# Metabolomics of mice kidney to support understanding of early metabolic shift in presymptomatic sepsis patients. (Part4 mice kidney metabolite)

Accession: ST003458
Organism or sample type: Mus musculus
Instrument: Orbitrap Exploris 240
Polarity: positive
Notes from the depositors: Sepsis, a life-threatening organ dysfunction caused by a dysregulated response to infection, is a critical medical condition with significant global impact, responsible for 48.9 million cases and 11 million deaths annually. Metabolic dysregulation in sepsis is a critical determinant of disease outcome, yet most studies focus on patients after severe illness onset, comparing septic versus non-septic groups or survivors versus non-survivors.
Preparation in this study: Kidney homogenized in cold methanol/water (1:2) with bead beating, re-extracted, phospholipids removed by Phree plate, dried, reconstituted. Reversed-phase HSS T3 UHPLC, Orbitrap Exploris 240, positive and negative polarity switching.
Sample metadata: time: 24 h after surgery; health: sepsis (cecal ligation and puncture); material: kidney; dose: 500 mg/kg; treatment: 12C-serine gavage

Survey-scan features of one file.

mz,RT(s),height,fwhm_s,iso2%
72.081,370,5.6e5,3,-
483.315,370,5.6e5,3,-
373.245,370,5.4e5,6,-
433.243,370,5.3e5,3,-
628.360,370,5.3e5,3,-
130.086,370,5.2e5,3,-
776.369,370,5.2e5,3,-
443.754,370,4.8e5,3,-
283.129,370,4.6e5,3,-
761.664,370,4.1e5,3,-
699.065,370,4.1e5,3,-
336.232,370,4.1e5,3,-
714.342,370,4.0e5,3,-
241.658,370,3.8e5,3,-
417.737,370,3.3e5,3,-
671.351,370,3.2e5,3,-
419.244,370,3.1e5,6,-
359.229,370,3.0e5,3,-
518.250,370,2.9e5,3,-
251.137,370,2.9e5,11,-
482.309,370,2.8e5,3,-
646.341,370,2.7e5,5,-
554.797,370,1.4e6,3,-
368.229,370,1.4e6,3,-
269.147,370,9.7e5,4,-
370.200,370,7.2e5,3,-
312.153,370,6.5e5,5,-
527.780,370,6.1e5,3,-
328.732,370,5.3e5,3,-
761.414,370,4.9e5,3,-
250.074,370,4.7e5,3,-
535.796,370,4.4e5,3,-
563.623,370,4.3e5,3,-
134.081,370,4.0e5,5,-
487.324,370,3.9e5,3,-
250.111,370,3.2e5,3,-
232.064,370,2.9e5,3,-
199.058,370,2.8e5,5,-
508.795,370,2.6e5,3,-
336.179,370,2.6e5,2,-
